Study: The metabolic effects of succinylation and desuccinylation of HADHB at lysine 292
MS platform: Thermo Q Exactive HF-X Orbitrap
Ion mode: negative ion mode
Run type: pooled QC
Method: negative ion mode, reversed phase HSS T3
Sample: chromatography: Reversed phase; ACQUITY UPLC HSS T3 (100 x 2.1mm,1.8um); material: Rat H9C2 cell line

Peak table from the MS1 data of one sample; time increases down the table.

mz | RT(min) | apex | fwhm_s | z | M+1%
131.0836 | 1.22 | 1.9e6 | 6 | - | -
292.1401 | 1.22 | 1.6e6 | 5 | - | -
295.0503 | 1.22 | 1.4e6 | 5 | - | -
150.8855 | 1.22 | 1.3e6 | 20 | - | -
250.0465 | 1.24 | 5.2e6 | 14 | - | -
303.0504 | 1.24 | 3.3e6 | 5 | - | -
290.2070 | 1.24 | 2.5e6 | 5 | - | -
208.9831 | 1.24 | 2.2e6 | 8 | - | -
140.0105 | 1.24 | 2.2e6 | 31 | - | -
242.1003 | 1.24 | 1.9e6 | 5 | - | -
305.0481 | 1.24 | 1.0e6 | 6 | - | -
474.7819 | 1.24 | 9.6e5 | 10 | - | -
416.8240 | 1.24 | 9.2e5 | 16 | - | -
146.9824 | 1.25 | 3.7e6 | 8 | - | -
330.7999 | 1.25 | 1.2e6 | 11 | - | -
253.0922 | 1.25 | 1.2e6 | 23 | - | -
308.0047 | 1.25 | 1.0e6 | 9 | - | -
154.0613 | 1.25 | 9.1e5 | 12 | - | -
101.0596 | 1.25 | 8.6e5 | 5 | - | -
362.0503 | 1.25 | 7.3e5 | 3 | - | -
263.0431 | 1.26 | 2.9e6 | 9 | - | -
148.9789 | 1.26 | 1.2e6 | 9 | - | -
164.8350 | 1.28 | 2.1e6 | 14 | - | -
195.0547 | 1.28 | 9.9e5 | 4 | - | -
655.1057 | 1.28 | 8.9e5 | 3 | - | -
576.9133 | 1.28 | 7.8e5 | 14 | - | -
156.9168 | 1.28 | 5.9e5 | 12 | - | -
612.1488 | 1.29 | 4.1e6 | 4 | - | -
170.0230 | 1.29 | 3.2e6 | 3 | - | -
171.0270 | 1.29 | 2.8e6 | 8 | - | -
579.0242 | 1.29 | 2.0e6 | 11 | - | -
558.9003 | 1.29 | 1.4e6 | 6 | - | -
424.9754 | 1.29 | 1.2e6 | 36 | - | -
192.0226 | 1.29 | 9.1e5 | 5 | - | -
98.9632 | 1.29 | 6.7e5 | 28 | - | -
340.0425 | 1.29 | 6.7e5 | 5 | - | -
289.0089 | 1.30 | 3.7e6 | 12 | - | -
522.9524 | 1.30 | 7.1e5 | 13 | - | -
238.0247 | 1.31 | 2.0e6 | 3 | - | -
88.0029 | 1.31 | 1.3e6 | 21 | - | -
168.9982 | 1.31 | 6.0e5 | 7 | - | -
244.9850 | 1.31 | 6.0e5 | 6 | - | -
112.9981 | 1.31 | 5.8e5 | 6 | - | -
281.0360 | 1.33 | 5.7e6 | 4 | - | -
218.1027 | 1.33 | 5.6e6 | 20 | - | -
318.0615 | 1.33 | 5.0e6 | 9 | - | -
246.0164 | 1.33 | 4.8e6 | 6 | - | -
380.0605 | 1.33 | 3.4e6 | 9 | - | -
130.0500 | 1.33 | 3.1e6 | 18 | - | -
280.0419 | 1.33 | 2.0e6 | 4 | - | -
643.1136 | 1.33 | 1.3e6 | 7 | - | -
133.0497 | 1.33 | 1.1e6 | 21 | - | -
274.8388 | 1.33 | 7.2e5 | 10 | - | -
150.0412 | 1.33 | 7.1e5 | 6 | - | -
134.8642 | 1.33 | 4.4e5 | 10 | - | -
212.0895 | 1.34 | 4.8e6 | 13 | - | -
360.0710 | 1.34 | 4.5e6 | 8 | - | -
370.0055 | 1.34 | 8.9e5 | 5 | - | -
254.0799 | 1.34 | 8.1e5 | 6 | - | -
332.0497 | 1.34 | 8.0e5 | 7 | - | -
109.0284 | 1.34 | 7.4e5 | 4 | - | -
294.0931 | 1.34 | 7.4e5 | 5 | - | -
153.0214 | 1.34 | 5.8e5 | 7 | - | -
251.0506 | 1.34 | 4.6e5 | 5 | - | -
174.0221 | 1.35 | 1.9e6 | 10 | - | -
92.0242 | 1.35 | 7.2e5 | 12 | - | -
145.0972 | 1.35 | 7.0e5 | 10 | - | -
97.9726 | 1.35 | 6.4e5 | 18 | - | -
225.0615 | 1.35 | 6.2e5 | 8 | - | -
96.9861 | 1.35 | 5.8e5 | 4 | - | -
224.1078 | 1.36 | 4.3e6 | 6 | 1 | 20
162.1077 | 1.36 | 9.6e5 | 6 | - | -
118.0286 | 1.36 | 7.7e5 | 4 | - | -
156.0290 | 1.36 | 7.2e5 | 17 | - | -
236.9777 | 1.36 | 6.8e5 | 7 | - | -
155.0453 | 1.36 | 6.6e5 | 25 | - | -
94.0288 | 1.36 | 4.9e5 | 13 | - | -
219.1334 | 1.38 | 2.7e6 | 13 | - | -
305.0530 | 1.38 | 2.5e6 | 4 | - | -
137.0344 | 1.38 | 2.1e6 | 10 | - | -
307.0510 | 1.38 | 1.1e6 | 3 | - | -
271.9993 | 1.38 | 1.1e6 | 9 | - | -
231.9806 | 1.38 | 1.1e6 | 7 | - | -
192.0328 | 1.38 | 1.0e6 | 21 | - | -
293.9816 | 1.38 | 9.3e5 | 5 | - | -
187.1076 | 1.38 | 8.9e5 | 11 | - | -
157.0762 | 1.38 | 8.6e5 | 7 | - | -
450.2350 | 1.38 | 8.5e5 | 4 | - | -
108.9008 | 1.38 | 7.5e5 | 87 | - | -
156.9318 | 1.38 | 6.6e5 | 7 | - | -
277.0339 | 1.38 | 6.6e5 | 18 | - | -
141.0091 | 1.38 | 6.2e5 | 6 | - | -
130.0322 | 1.38 | 5.5e5 | 6 | - | -
140.0709 | 1.38 | 5.5e5 | 7 | - | -
289.5114 | 1.38 | 5.2e5 | 6 | - | -
160.9977 | 1.38 | 4.5e5 | 6 | - | -
82.0287 | 1.38 | 4.5e5 | 7 | - | -
219.0770 | 1.39 | 3.2e6 | 7 | - | -
116.0342 | 1.39 | 3.0e6 | 188 | - | -
102.0185 | 1.39 | 2.0e6 | 59 | - | -
